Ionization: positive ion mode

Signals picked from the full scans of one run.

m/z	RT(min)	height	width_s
632.550	16.90	8.5e1	14
596.551	16.90	8.1e1	5
648.592	16.91	8.4e1	7
606.549	16.93	8.2e1	6
592.520	16.94	8.5e1	5
606.544	16.95	8.2e1	3
634.571	16.95	8.2e1	13
251.174	16.98	9.7e1	6
266.162	16.99	2.7e2	3
284.169	16.99	8.8e1	5
226.180	16.99	8.3e1	5
675.615	17.00	5.6e3	3
338.857	17.00	2.0e3	4
339.262	17.00	1.6e3	2
340.359	17.00	1.4e3	3
339.112	17.00	1.3e3	4
340.008	17.00	1.1e3	4
338.754	17.00	1.0e3	3
321.295	17.00	9.2e2	4
340.761	17.00	7.8e2	3
406.298	17.00	6.5e2	4
340.149	17.00	4.8e2	3
341.280	17.00	4.2e2	4
340.905	17.00	4.0e2	3
340.253	17.00	3.9e2	4
341.140	17.00	3.9e2	3
338.987	17.00	3.3e2	3
339.774	17.00	2.7e2	4
339.494	17.00	2.3e2	4
360.304	17.00	2.1e2	5
340.515	17.00	2.0e2	4
407.307	17.00	1.7e2	3
341.513	17.00	1.4e2	3
341.654	17.00	1.3e2	3
374.285	17.00	1.1e2	5
697.593	17.01	1.8e2	5
303.288	17.01	1.3e2	3
341.368	17.01	9.9e1	3
284.173	17.01	8.3e1	6
338.279	17.01	2.6e3	2
312.310	17.01	4.6e2	5
228.187	17.01	2.5e2	5
250.166	17.02	5.3e2	7
266.159	17.02	2.3e2	4
649.603	17.02	9.2e1	3
650.604	17.03	8.0e1	6
662.607	17.06	8.1e1	4
618.540	17.06	9.3e1	5
634.560	17.07	8.6e1	4
582.543	17.08	9.7e1	8
676.607	17.08	7.8e1	7
419.288	17.09	1.9e2	13
578.519	17.09	9.4e1	8
652.599	17.09	8.0e1	7
441.269	17.10	3.0e2	14
648.588	17.10	8.8e1	6
694.439	17.10	8.5e1	4
750.459	17.11	7.1e2	4
685.378	17.11	4.3e2	6
763.453	17.11	1.9e2	6
664.605	17.11	9.0e1	9
750.455	17.12	7.3e2	7
580.530	17.12	1.1e2	18
742.439	17.12	1.1e2	6
646.574	17.12	8.1e1	6
764.474	17.12	4.1e2	4
708.455	17.12	1.8e2	5
663.407	17.12	1.6e2	6
550.487	17.12	8.6e1	22
590.517	17.12	8.5e1	7
622.573	17.13	9.8e1	13
568.532	17.13	8.0e1	10
594.546	17.15	1.1e2	14
566.513	17.15	9.9e1	23
652.609	17.15	7.7e1	3
604.524	17.16	9.8e1	5
564.503	17.16	9.1e1	15
666.613	17.17	8.0e1	3
678.622	17.17	8.3e1	4
650.593	17.18	1.1e2	11
636.575	17.18	1.0e2	5
662.595	17.18	9.7e1	14
622.565	17.20	1.1e2	5
648.581	17.20	1.1e2	8
618.545	17.20	1.0e2	16
421.300	17.21	9.5e1	13
590.513	17.21	8.9e1	8
608.553	17.22	1.2e2	16
596.558	17.22	1.1e2	5
562.491	17.22	7.9e1	12
632.557	17.23	1.1e2	18
608.562	17.23	1.0e2	5
623.575	17.23	7.9e1	8
578.518	17.23	1.1e2	14
634.564	17.23	1.1e2	7
624.572	17.23	9.5e1	7
620.560	17.24	1.3e2	15
226.946	17.24	1.2e2	15
616.522	17.24	9.2e1	5
644.548	17.24	8.5e1	9
664.611	17.24	7.9e1	4
552.502	17.24	7.9e1	6
606.544	17.25	1.2e2	17
622.575	17.25	1.2e2	8
618.536	17.28	1.1e2	7
582.549	17.28	9.4e1	19
592.530	17.28	1.2e2	7
664.593	17.29	8.9e1	4
674.584	17.29	8.2e1	4
775.471	17.30	8.9e1	3
610.576	17.31	9.8e1	12
576.501	17.31	7.8e1	19
621.384	17.32	3.6e2	16
676.612	17.32	9.1e1	15
652.610	17.32	8.0e1	7
638.590	17.33	8.2e1	6
678.626	17.33	7.9e1	5
660.576	17.34	1.0e2	5
604.526	17.34	9.9e1	26
594.546	17.35	1.1e2	24
616.525	17.35	8.2e1	22
666.609	17.35	7.7e1	8
226.944	17.36	1.1e2	11
632.551	17.36	1.1e2	12
650.603	17.36	9.1e1	8
605.524	17.36	8.6e1	6
662.595	17.37	1.1e2	17
594.542	17.38	1.1e2	8
636.584	17.38	1.1e2	19
624.582	17.39	8.5e1	4
580.535	17.39	1.1e2	4
352.335	17.39	9.0e1	4
622.396	17.40	1.3e2	4
265.952	17.40	9.2e1	23
650.589	17.42	1.1e2	3
592.527	17.42	1.1e2	19
648.579	17.42	1.0e2	16
596.560	17.42	1.0e2	14
576.497	17.42	8.7e1	8
624.574	17.43	1.0e2	6
674.592	17.43	8.5e1	10
644.548	17.43	8.2e1	2
821.468	17.44	1.9e2	18
797.453	17.44	7.9e1	3
635.572	17.45	7.8e1	7
550.487	17.45	7.6e1	14
660.575	17.46	9.5e1	6
579.507	17.46	8.9e1	8
650.593	17.47	9.9e1	11
610.566	17.48	9.7e1	34
678.614	17.48	9.2e1	13
593.527	17.48	7.9e1	7
566.519	17.49	1.0e2	26
582.545	17.49	8.9e1	13
638.598	17.50	9.4e1	13
636.582	17.50	1.2e2	7
638.587	17.50	9.6e1	17
568.535	17.50	7.7e1	13
622.570	17.51	1.2e2	15
634.575	17.51	1.0e2	8
676.597	17.51	9.1e1	5
552.502	17.51	9.1e1	15
634.566	17.52	1.1e2	30
578.512	17.52	1.0e2	11
562.489	17.52	7.8e1	6
606.542	17.53	1.2e2	20
652.614	17.53	8.7e1	5
564.499	17.53	8.6e1	5
621.554	17.53	8.2e1	6
607.534	17.53	7.7e1	7
618.533	17.54	9.8e1	8
554.517	17.54	7.9e1	11
226.947	17.55	1.1e2	6
646.573	17.55	9.3e1	5
608.558	17.56	1.2e2	23
632.561	17.56	1.1e2	5
144.980	17.61	3.1e2	6
103.961	17.61	1.0e2	5
265.951	17.64	1.2e2	29
566.844	17.66	1.6e2	11
158.963	17.66	1.7e2	14
838.763	17.67	1.5e2	10
226.944	17.68	3.6e2	13
906.744	17.68	1.4e2	6
974.728	17.68	9.4e1	11
634.824	17.69	1.6e2	11
676.594	17.69	8.3e1	7
660.571	17.69	8.1e1	4
604.532	17.69	8.0e1	10
430.885	17.70	2.8e2	11
702.801	17.70	1.8e2	11
770.779	17.70	1.7e2	11
498.863	17.70	1.6e2	11
802.706	17.70	7.8e1	10
622.571	17.71	9.2e1	3
469.892	17.71	8.1e1	13
362.905	17.72	1.5e2	12
632.548	17.72	8.9e1	8
660.577	17.72	9.2e1	7
578.512	17.72	8.1e1	5
1042.705	17.72	7.8e1	4
648.575	17.74	1.0e2	6
650.588	17.74	9.3e1	7
580.536	17.74	7.8e1	5
636.580	17.75	1.1e2	11
664.603	17.75	8.6e1	5
646.564	17.75	8.5e1	9
652.587	17.75	7.7e1	8
648.584	17.76	1.1e2	9
618.540	17.76	9.0e1	5
594.538	17.76	9.0e1	4
580.525	17.76	8.1e1	5
576.499	17.76	7.6e1	10
632.560	17.77	8.3e1	4
624.578	17.77	8.2e1	7
552.502	17.77	8.0e1	7
606.537	17.77	9.5e1	10
604.521	17.77	9.5e1	7
146.979	17.78	1.5e2	6
622.561	17.78	1.0e2	4
596.568	17.78	7.6e1	4
594.548	17.79	9.4e1	4
607.540	17.79	8.1e1	6
490.779	17.81	5.3e2	2
488.785	17.81	1.3e2	2
149.953	17.82	2.5e2	2
102.036	17.82	1.0e2	2
243.877	17.83	1.9e2	4
151.951	17.83	1.4e2	3
115.968	17.83	1.3e2	3
284.897	17.83	9.6e1	3
223.982	17.83	1.2e2	4
303.869	17.83	1.1e2	10
165.982	17.83	7.8e1	6
241.875	17.84	4.9e2	3
241.874	17.88	5.2e2	5
282.898	17.88	1.2e2	5
341.790	17.88	8.2e1	4
313.800	17.88	9.8e1	4
213.881	17.89	1.1e2	4
158.959	17.93	4.6e2	18
128.953	17.93	1.8e2	18
111.983	17.94	1.0e2	5
130.968	17.94	2.8e2	20
110.021	17.94	2.1e2	16
182.978	17.94	1.8e2	8
154.988	17.98	1.6e2	12
186.954	17.98	1.2e2	7
113.964	18.00	5.9e2	31
234.937	18.01	8.2e1	5
193.918	18.03	8.7e1	19
182.981	18.04	1.4e2	8
111.977	18.04	9.4e1	16
114.970	18.10	7.6e1	28
139.966	18.11	7.7e1	25
154.989	18.14	9.4e1	8
141.956	18.20	6.1e2	50
246.854	18.20	1.4e2	10
258.875	18.21	1.2e2	17
182.979	18.23	7.9e1	9
